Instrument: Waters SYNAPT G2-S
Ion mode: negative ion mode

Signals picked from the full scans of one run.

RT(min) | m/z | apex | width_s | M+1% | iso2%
10.43 | 866.578 | 4.3e2 | 9 | - | -
10.46 | 903.484 | 6.1e2 | 38 | - | -
10.46 | 819.426 | 5.6e2 | 6 | - | -
10.46 | 945.492 | 5.0e2 | 45 | - | -
10.46 | 744.406 | 4.8e2 | 25 | - | -
10.46 | 621.359 | 4.1e2 | 10 | - | -
10.48 | 526.350 | 3.2e3 | 3 | - | -
10.48 | 814.525 | 2.0e3 | 21 | - | -
10.48 | 858.523 | 1.2e3 | 22 | - | -
10.48 | 747.563 | 6.9e2 | 41 | - | -
10.48 | 848.426 | 5.3e2 | 32 | - | -
10.48 | 505.274 | 5.3e2 | 10 | - | -
10.48 | 844.462 | 5.3e2 | 14 | - | -
10.48 | 702.358 | 5.0e2 | 11 | - | -
10.48 | 935.539 | 4.6e2 | 13 | - | -
10.48 | 258.587 | 3.8e2 | 10 | - | -
10.48 | 702.397 | 3.8e2 | 11 | - | -
10.50 | 896.472 | 1.9e3 | 34 | - | -
10.50 | 893.467 | 1.2e3 | 17 | - | -
10.50 | 932.584 | 1.0e3 | 31 | - | -
10.50 | 951.511 | 8.3e2 | 8 | - | -
10.50 | 753.381 | 8.0e2 | 31 | 63 | -
10.50 | 820.559 | 7.8e2 | 7 | - | -
10.50 | 914.459 | 6.8e2 | 42 | - | -
10.50 | 692.248 | 5.7e2 | 12 | - | -
10.51 | 636.222 | 2.7e3 | 5 | - | -
10.51 | 876.491 | 2.0e3 | 23 | - | -
10.51 | 688.381 | 9.9e2 | 13 | - | -
10.51 | 387.212 | 7.6e2 | 9 | - | -
10.51 | 900.433 | 6.4e2 | 12 | - | -
10.51 | 905.473 | 6.1e2 | 20 | - | -
10.51 | 876.444 | 4.9e2 | 14 | - | -
10.51 | 922.536 | 4.8e2 | 7 | - | -
10.51 | 568.357 | 3.9e2 | 9 | - | -
10.51 | 846.545 | 3.7e2 | 22 | - | -
10.51 | 649.349 | 3.5e2 | 6 | - | -
10.53 | 634.370 | 1.9e3 | 5 | - | -
10.53 | 618.338 | 1.3e3 | 9 | - | -
10.53 | 479.256 | 7.6e2 | 14 | - | -
10.53 | 718.530 | 7.4e2 | 7 | - | -
10.53 | 920.480 | 6.1e2 | 55 | - | -
10.53 | 804.408 | 5.1e2 | 8 | - | -
10.53 | 706.393 | 3.5e2 | 7 | - | -
10.55 | 554.345 | 3.4e3 | 5 | - | -
10.55 | 564.329 | 2.6e3 | 6 | 24 | -
10.55 | 437.266 | 2.5e3 | 14 | 27 | -
10.55 | 861.434 | 2.0e3 | 15 | - | -
10.55 | 664.344 | 1.7e3 | 11 | - | -
10.55 | 613.334 | 9.9e2 | 21 | - | -
10.55 | 873.477 | 7.7e2 | 30 | - | -
10.55 | 387.216 | 7.0e2 | 24 | - | -
10.55 | 627.349 | 5.4e2 | 20 | - | -
10.55 | 817.575 | 4.8e2 | 9 | - | -
10.55 | 836.533 | 4.6e2 | 17 | - | -
10.55 | 911.432 | 4.1e2 | 15 | - | -
10.55 | 728.520 | 4.0e2 | 15 | - | -
10.55 | 812.430 | 3.9e2 | 12 | - | -
10.55 | 536.332 | 3.6e2 | 7 | - | -
10.56 | 365.269 | 2.0e3 | 5 | - | -
10.56 | 814.534 | 1.9e3 | 38 | - | -
10.56 | 534.262 | 1.5e3 | 10 | 38 | -
10.56 | 646.334 | 1.4e3 | 10 | 25 | -
10.56 | 950.511 | 1.3e3 | 8 | - | -
10.56 | 620.354 | 1.1e3 | 16 | - | -
10.56 | 820.572 | 1.1e3 | 8 | - | -
10.56 | 842.447 | 8.8e2 | 10 | - | -
10.56 | 742.387 | 6.8e2 | 10 | - | -
10.56 | 821.516 | 6.5e2 | 24 | - | -
10.56 | 914.464 | 6.5e2 | 14 | - | -
10.56 | 792.486 | 6.0e2 | 22 | - | -
10.56 | 849.475 | 5.0e2 | 13 | - | -
10.56 | 901.472 | 4.0e2 | 18 | - | -
10.56 | 915.520 | 3.5e2 | 21 | - | -
10.58 | 462.297 | 2.0e3 | 5 | - | -
10.58 | 800.503 | 1.0e3 | 22 | 53 | -
10.58 | 804.480 | 8.2e2 | 28 | 48 | -
10.58 | 590.309 | 8.0e2 | 15 | - | -
10.58 | 858.537 | 7.9e2 | 37 | - | -
10.58 | 806.564 | 7.2e2 | 33 | - | -
10.58 | 994.472 | 6.5e2 | 34 | 71 | -
10.58 | 965.511 | 6.4e2 | 5 | - | -
10.58 | 942.473 | 5.9e2 | 31 | - | -
10.58 | 752.520 | 5.7e2 | 31 | - | -
10.58 | 607.318 | 5.2e2 | 12 | - | -
10.58 | 819.448 | 5.1e2 | 14 | - | -
10.58 | 458.259 | 5.0e2 | 7 | - | -
10.58 | 873.502 | 5.0e2 | 6 | - | -
10.58 | 1077.792 | 4.2e2 | 6 | - | -
10.60 | 870.543 | 2.3e3 | 57 | - | -
10.60 | 299.259 | 2.1e3 | 6 | - | -
10.60 | 297.243 | 2.0e3 | 6 | - | -
10.60 | 532.340 | 1.8e3 | 5 | - | -
10.60 | 947.506 | 7.3e2 | 29 | - | -
10.60 | 892.528 | 6.6e2 | 32 | - | -
10.60 | 624.221 | 5.5e2 | 14 | - | -
10.60 | 769.412 | 4.3e2 | 15 | - | -
10.60 | 828.461 | 3.6e2 | 8 | - | -
10.60 | 381.230 | 3.5e2 | 8 | - | -
10.62 | 592.361 | 3.2e3 | 6 | - | -
10.62 | 550.314 | 2.2e3 | 6 | - | -
10.62 | 678.364 | 1.7e3 | 8 | 25 | -
10.62 | 660.351 | 1.3e3 | 6 | - | -
10.62 | 645.332 | 1.2e3 | 11 | - | -
10.62 | 776.520 | 1.0e3 | 17 | - | -
10.62 | 860.414 | 9.3e2 | 6 | - | -
10.62 | 842.546 | 8.8e2 | 17 | - | -
10.62 | 777.530 | 8.7e2 | 10 | - | -
10.62 | 560.297 | 5.9e2 | 9 | - | -
10.62 | 739.402 | 5.5e2 | 19 | - | -
10.62 | 690.395 | 5.3e2 | 32 | - | -
10.62 | 737.386 | 4.8e2 | 25 | - | -
10.62 | 864.534 | 4.6e2 | 13 | - | -
10.62 | 860.558 | 4.1e2 | 8 | - | -
10.62 | 661.344 | 4.0e2 | 8 | - | -
10.62 | 621.360 | 3.7e2 | 8 | - | -
10.64 | 904.479 | 8.9e2 | 37 | - | -
10.64 | 751.509 | 6.5e2 | 35 | - | -
10.64 | 1076.789 | 6.4e2 | 18 | - | -
10.64 | 855.585 | 5.9e2 | 32 | - | -
10.66 | 848.540 | 2.0e3 | 62 | - | -
10.66 | 578.345 | 1.8e3 | 7 | - | -
10.66 | 820.513 | 1.4e3 | 33 | - | -
10.66 | 604.324 | 1.1e3 | 6 | - | -
10.66 | 897.479 | 9.1e2 | 20 | - | -
10.66 | 815.525 | 8.2e2 | 22 | - | -
10.66 | 623.348 | 8.1e2 | 49 | - | -
10.66 | 948.498 | 5.7e2 | 6 | - | -
10.66 | 806.528 | 5.7e2 | 38 | - | -
10.66 | 860.493 | 5.6e2 | 18 | - | -
10.66 | 307.221 | 5.0e2 | 6 | - | -
10.66 | 869.473 | 4.9e2 | 19 | - | -
10.66 | 872.499 | 4.8e2 | 13 | - | -
10.66 | 702.394 | 4.7e2 | 25 | - | -
10.66 | 739.365 | 3.9e2 | 10 | - | -
10.68 | 562.314 | 2.8e3 | 4 | 32 | -
10.68 | 492.344 | 1.2e3 | 4 | - | -
10.68 | 552.365 | 1.2e3 | 5 | - | -
10.68 | 674.366 | 1.2e3 | 23 | 42 | -
10.68 | 900.549 | 9.6e2 | 25 | - | -
10.68 | 883.524 | 6.8e2 | 20 | 74 | -
10.68 | 903.480 | 6.3e2 | 17 | - | -
10.68 | 1029.513 | 5.9e2 | 38 | - | -
10.68 | 863.490 | 4.8e2 | 19 | - | -
10.68 | 840.568 | 4.8e2 | 11 | - | -
10.68 | 907.468 | 4.0e2 | 12 | - | -
10.68 | 168.990 | 3.6e2 | 9 | - | -
10.68 | 866.583 | 3.5e2 | 11 | - | -
10.68 | 760.403 | 3.5e2 | 10 | - | -
10.70 | 817.560 | 1.4e3 | 12 | - | -
10.70 | 652.380 | 9.8e2 | 4 | - | -
10.70 | 834.419 | 9.7e2 | 29 | - | -
10.70 | 697.360 | 8.1e2 | 5 | - | -
10.70 | 660.384 | 4.8e2 | 19 | - | -
10.70 | 278.188 | 3.9e2 | 11 | - | -
10.71 | 810.504 | 1.6e3 | 24 | 48 | -
10.71 | 650.366 | 1.5e3 | 8 | - | -
10.71 | 750.506 | 1.3e3 | 37 | - | -
10.71 | 871.548 | 1.3e3 | 61 | - | -
10.71 | 664.382 | 1.2e3 | 5 | - | -
10.71 | 900.492 | 1.1e3 | 25 | - | -
10.71 | 672.349 | 4.9e2 | 12 | - | -
10.73 | 487.243 | 1.3e3 | 10 | - | -
10.73 | 762.415 | 5.1e2 | 7 | - | -
10.73 | 841.539 | 5.0e2 | 36 | - | -
10.73 | 751.543 | 4.5e2 | 10 | - | -
10.73 | 942.461 | 4.4e2 | 5 | - | -
10.75 | 612.348 | 1.7e3 | 4 | - | -
10.75 | 489.258 | 1.5e3 | 5 | 26 | -
10.75 | 606.340 | 1.5e3 | 5 | 29 | -
10.75 | 839.426 | 1.3e3 | 24 | - | -
10.75 | 818.448 | 1.3e3 | 50 | - | -
10.75 | 658.371 | 1.1e3 | 5 | - | -
10.75 | 849.544 | 1.1e3 | 44 | - | -
10.75 | 492.308 | 1.0e3 | 4 | - | -
10.75 | 872.484 | 7.2e2 | 23 | - | -
10.75 | 910.430 | 6.1e2 | 24 | - | -
10.75 | 700.491 | 6.1e2 | 11 | - | -
10.75 | 860.444 | 5.3e2 | 25 | - | -
10.75 | 714.397 | 4.6e2 | 20 | - | -
10.75 | 806.543 | 4.3e2 | 13 | - | -
10.75 | 794.411 | 3.9e2 | 9 | - | -
10.75 | 528.308 | 3.5e2 | 7 | - | -
10.76 | 850.431 | 7.6e2 | 46 | - | -
10.76 | 811.498 | 4.6e2 | 8 | - | -
10.76 | 836.506 | 4.6e2 | 22 | - | -
10.76 | 740.405 | 4.5e2 | 5 | - | -
10.78 | 576.330 | 2.1e3 | 5 | 34 | -
10.78 | 686.366 | 1.3e3 | 9 | 26 | -
10.78 | 646.371 | 8.4e2 | 24 | - | -
10.78 | 834.428 | 8.1e2 | 7 | - | -
10.78 | 948.508 | 6.9e2 | 16 | - | -
10.78 | 743.484 | 5.4e2 | 71 | 74 | -
10.78 | 861.440 | 5.2e2 | 19 | - | -
10.78 | 503.290 | 5.1e2 | 7 | - | -
10.78 | 451.205 | 4.4e2 | 9 | - | -
10.78 | 750.390 | 3.9e2 | 9 | - | -
10.78 | 795.498 | 3.6e2 | 13 | - | -
10.78 | 881.483 | 3.4e2 | 7 | - | -
10.80 | 588.329 | 1.2e3 | 9 | 35 | -
10.80 | 965.425 | 1.1e3 | 25 | 63 | 29
10.80 | 668.377 | 6.0e2 | 6 | - | -
10.80 | 730.535 | 5.5e2 | 10 | - | -
10.80 | 831.581 | 4.8e2 | 31 | - | -
10.80 | 870.472 | 4.8e2 | 40 | - | -
10.80 | 859.527 | 4.2e2 | 17 | - | -
10.80 | 606.377 | 4.2e2 | 13 | - | -
10.83 | 608.319 | 2.8e3 | 14 | 38 | -
10.83 | 812.415 | 1.9e3 | 35 | - | -
10.83 | 843.512 | 1.4e3 | 21 | - | -
10.83 | 856.458 | 7.7e2 | 25 | - | -
10.83 | 876.470 | 6.8e2 | 11 | - | -
10.83 | 844.459 | 6.4e2 | 22 | - | -
10.83 | 902.464 | 5.6e2 | 21 | - | -
10.83 | 943.478 | 5.4e2 | 29 | - | -
10.83 | 875.452 | 5.4e2 | 12 | - | -
10.83 | 901.510 | 5.3e2 | 22 | - | -
10.83 | 772.404 | 5.1e2 | 10 | - | -
10.83 | 136.892 | 5.0e2 | 54 | - | -
10.83 | 581.315 | 4.4e2 | 8 | - | -
10.83 | 804.467 | 3.9e2 | 9 | - | -
10.84 | 295.228 | 2.7e3 | 3 | - | -
10.84 | 954.597 | 2.6e3 | 70 | 40 | -
10.84 | 888.465 | 2.4e3 | 7 | - | -
10.84 | 900.557 | 1.6e3 | 39 | - | -
10.84 | 361.201 | 1.3e3 | 7 | - | -
10.84 | 794.525 | 9.2e2 | 23 | - | -
10.84 | 718.426 | 7.7e2 | 9 | - | -
10.84 | 851.435 | 5.1e2 | 10 | - | -
10.84 | 838.553 | 4.9e2 | 19 | - | -
10.84 | 892.530 | 4.7e2 | 10 | - | -
10.84 | 805.487 | 4.2e2 | 10 | - | -
10.86 | 664.417 | 2.6e3 | 4 | - | -
10.86 | 812.508 | 8.9e2 | 23 | - | -
10.86 | 732.371 | 8.8e2 | 12 | - | -
10.86 | 820.568 | 8.2e2 | 14 | - | -
10.86 | 1024.481 | 6.8e2 | 63 | 84 | -
10.86 | 819.453 | 5.9e2 | 23 | - | -
10.86 | 251.049 | 4.1e2 | 6 | - | -
10.88 | 842.503 | 1.6e3 | 24 | - | -
10.88 | 704.376 | 1.5e3 | 16 | - | -
10.88 | 706.392 | 7.4e2 | 20 | - | -
10.88 | 904.484 | 7.3e2 | 25 | - | -
10.88 | 845.504 | 5.0e2 | 11 | - | -
10.88 | 351.219 | 4.6e2 | 16 | - | -
10.88 | 662.367 | 4.6e2 | 22 | - | -
10.88 | 782.496 | 3.9e2 | 17 | - | -
10.88 | 790.485 | 3.4e2 | 7 | - | -
10.90 | 817.555 | 1.9e3 | 33 | - | -
10.90 | 662.330 | 1.1e3 | 18 | 36 | -
10.90 | 898.487 | 1.0e3 | 17 | - | -
10.90 | 869.466 | 9.8e2 | 33 | - | -
10.90 | 507.285 | 8.9e2 | 12 | - | -
10.90 | 950.512 | 8.5e2 | 12 | 49 | -
10.90 | 796.513 | 6.9e2 | 32 | - | -
10.90 | 830.489 | 6.1e2 | 30 | - | -
10.90 | 826.432 | 6.0e2 | 29 | - | -
10.90 | 810.524 | 5.9e2 | 13 | - | -
10.90 | 604.361 | 5.3e2 | 7 | - | -
10.90 | 835.419 | 5.0e2 | 35 | - | -
10.90 | 923.542 | 5.0e2 | 18 | - | -
10.90 | 836.534 | 4.4e2 | 11 | - | -
10.90 | 906.538 | 4.2e2 | 6 | - | -
10.90 | 828.443 | 3.4e2 | 12 | - | -
10.91 | 700.380 | 1.3e3 | 5 | - | -
10.91 | 505.272 | 1.2e3 | 11 | 34 | -
10.91 | 903.488 | 7.9e2 | 20 | - | -
10.91 | 724.378 | 5.6e2 | 9 | - | -
10.91 | 267.079 | 4.1e2 | 7 | - | -
10.91 | 729.525 | 4.1e2 | 18 | - | -
10.93 | 813.418 | 1.1e3 | 6 | - | -
10.93 | 705.379 | 7.6e2 | 25 | - | -
10.93 | 678.359 | 5.1e2 | 8 | - | -
10.93 | 749.579 | 5.0e2 | 28 | - | -
10.95 | 281.248 | 1.0e3 | 6 | - | -
10.95 | 668.376 | 7.9e2 | 5 | - | -
10.95 | 303.233 | 6.3e2 | 23 | - | -
10.95 | 812.543 | 4.5e2 | 15 | - | -
10.95 | 858.546 | 3.9e2 | 17 | - | -
10.96 | 632.355 | 3.5e3 | 5 | 28 | -
10.96 | 789.548 | 8.0e2 | 8 | - | -
10.96 | 872.553 | 7.3e2 | 30 | - | -
10.96 | 864.564 | 6.2e2 | 19 | - | -
10.96 | 830.519 | 4.9e2 | 16 | - | -
10.96 | 746.508 | 3.7e2 | 6 | - | -
10.98 | 898.539 | 2.2e3 | 33 | 52 | -
10.98 | 728.412 | 5.6e2 | 11 | - | -
10.98 | 782.491 | 5.2e2 | 18 | - | -
10.98 | 381.229 | 5.1e2 | 16 | - | -
10.98 | 918.493 | 5.1e2 | 53 | - | -
10.98 | 778.540 | 4.2e2 | 9 | - | -
10.98 | 813.511 | 3.8e2 | 28 | - | -
11.01 | 817.446 | 3.5e3 | 51 | - | -
11.01 | 841.499 | 3.2e3 | 38 | - | -
11.01 | 672.386 | 3.1e3 | 5 | - | -
11.01 | 843.460 | 1.6e3 | 35 | - | -
11.01 | 791.484 | 1.4e3 | 11 | - | -
11.01 | 814.547 | 1.3e3 | 10 | - | -
11.01 | 134.895 | 1.3e3 | 61 | - | -
11.01 | 728.519 | 1.0e3 | 17 | - | -
11.01 | 676.345 | 9.2e2 | 12 | 48 | -
11.01 | 1028.511 | 8.9e2 | 52 | - | -
11.01 | 726.505 | 8.3e2 | 27 | 46 | -
11.01 | 828.502 | 8.2e2 | 31 | - | -
11.01 | 816.575 | 7.8e2 | 9 | - | -
11.01 | 796.430 | 7.1e2 | 13 | - | -
11.01 | 674.399 | 6.5e2 | 9 | - | -
11.01 | 907.592 | 5.8e2 | 28 | - | -
11.01 | 795.529 | 5.8e2 | 27 | - | -
11.01 | 834.521 | 5.8e2 | 6 | - | -
11.01 | 780.515 | 5.7e2 | 29 | - | -
11.01 | 963.504 | 5.6e2 | 27 | 63 | -
11.01 | 905.482 | 5.3e2 | 14 | - | -
11.01 | 929.498 | 5.1e2 | 20 | - | -
11.01 | 706.385 | 4.7e2 | 10 | - | -
11.01 | 848.460 | 4.7e2 | 24 | 78 | -
11.01 | 839.442 | 4.7e2 | 12 | - | -
11.01 | 852.447 | 4.6e2 | 12 | - | -
11.01 | 678.394 | 4.6e2 | 10 | - | -
11.01 | 892.563 | 4.5e2 | 34 | - | -
11.01 | 863.475 | 4.2e2 | 12 | - | -
11.01 | 422.229 | 3.4e2 | 7 | - | -
11.03 | 506.324 | 2.5e3 | 5 | - | -
11.03 | 740.409 | 1.1e3 | 7 | 41 | -
11.03 | 418.299 | 9.1e2 | 5 | - | -
11.03 | 901.554 | 8.3e2 | 14 | - | -
11.03 | 826.483 | 6.3e2 | 34 | - | -
11.03 | 754.535 | 5.9e2 | 25 | - | -
11.03 | 949.510 | 5.4e2 | 8 | - | -
11.03 | 804.509 | 4.2e2 | 9 | - | -
11.03 | 882.470 | 4.0e2 | 9 | - | -
11.03 | 649.355 | 3.9e2 | 5 | - | -
11.04 | 846.537 | 6.2e2 | 6 | - | -
11.04 | 602.343 | 5.9e2 | 13 | - | -
11.04 | 831.579 | 5.9e2 | 21 | - | -
11.04 | 932.603 | 5.7e2 | 24 | - | -
11.04 | 832.523 | 5.5e2 | 11 | - | -
11.04 | 860.490 | 4.7e2 | 28 | - | -
11.04 | 637.358 | 4.2e2 | 7 | - | -
11.04 | 638.368 | 3.9e2 | 12 | - | -
11.06 | 792.485 | 7.7e2 | 35 | - | -
11.06 | 648.349 | 5.6e2 | 12 | - | -
11.06 | 810.492 | 5.4e2 | 13 | - | -
11.06 | 870.511 | 5.4e2 | 13 | - | -
11.06 | 860.429 | 5.0e2 | 22 | - | -
11.06 | 598.317 | 4.5e2 | 10 | - | -
11.06 | 748.566 | 4.1e2 | 12 | - | -
11.08 | 544.305 | 1.1e3 | 22 | - | -
11.08 | 624.347 | 9.1e2 | 9 | - | -
11.08 | 812.542 | 5.6e2 | 10 | - | -
11.08 | 836.518 | 5.0e2 | 13 | - | -
11.08 | 858.509 | 4.6e2 | 8 | - | -
11.08 | 626.364 | 4.5e2 | 4 | - | -
11.08 | 746.421 | 3.5e2 | 12 | - | -
11.10 | 548.295 | 2.6e3 | 4 | - | -
11.10 | 814.533 | 1.7e3 | 19 | 39 | -
11.10 | 345.204 | 8.9e2 | 5 | - | -
11.10 | 806.570 | 6.0e2 | 37 | - | -
11.10 | 575.455 | 4.5e2 | 10 | - | -
11.10 | 864.504 | 3.5e2 | 10 | - | -
11.10 | 744.486 | 3.4e2 | 16 | - | -
11.11 | 578.238 | 3.4e3 | 4 | - | -
11.11 | 698.398 | 8.3e2 | 4 | - | -
11.11 | 636.348 | 8.3e2 | 23 | - | -
11.11 | 714.400 | 4.3e2 | 16 | - | -
11.11 | 606.375 | 3.5e2 | 11 | - | -
11.13 | 814.556 | 1.0e3 | 18 | - | -
11.13 | 562.338 | 1.0e3 | 6 | - | -
11.13 | 676.416 | 6.1e2 | 8 | - | -
11.13 | 858.534 | 6.1e2 | 8 | - | -
11.13 | 815.523 | 5.0e2 | 15 | - | -
11.15 | 297.243 | 3.3e3 | 6 | - | -
11.15 | 844.515 | 1.1e3 | 21 | 46 | -
11.15 | 853.567 | 8.6e2 | 9 | - | -
11.15 | 634.335 | 7.5e2 | 34 | - | -
11.15 | 574.448 | 7.4e2 | 26 | - | -
11.15 | 693.426 | 7.4e2 | 31 | - | -
11.15 | 676.379 | 6.7e2 | 24 | - | -
11.15 | 872.447 | 6.1e2 | 16 | - | -
11.15 | 1029.517 | 4.8e2 | 17 | - | -
11.15 | 580.322 | 4.5e2 | 5 | - | -
11.15 | 678.395 | 3.5e2 | 8 | - | -
11.16 | 875.563 | 1.2e3 | 19 | - | -
11.16 | 955.608 | 8.6e2 | 8 | 61 | -
11.16 | 795.503 | 7.9e2 | 22 | - | -
11.16 | 859.477 | 5.3e2 | 32 | - | -
11.16 | 726.384 | 5.0e2 | 8 | - | -
11.16 | 774.467 | 4.6e2 | 18 | - | -
11.16 | 830.505 | 4.6e2 | 10 | 79 | 72
11.16 | 660.350 | 4.6e2 | 11 | - | -
11.16 | 828.489 | 3.7e2 | 12 | - | -
11.16 | 855.592 | 3.6e2 | 41 | - | -
11.19 | 893.471 | 3.1e3 | 49 | - | -
11.19 | 769.499 | 1.8e3 | 32 | - | -
11.19 | 650.366 | 1.5e3 | 8 | 53 | -
11.19 | 690.396 | 1.4e3 | 9 | 42 | -
11.19 | 337.310 | 1.3e3 | 9 | - | -
11.19 | 869.474 | 1.0e3 | 11 | - | -
11.19 | 813.437 | 1.0e3 | 21 | - | -
11.19 | 901.565 | 8.0e2 | 65 | - | -
11.19 | 794.538 | 7.5e2 | 13 | - | -
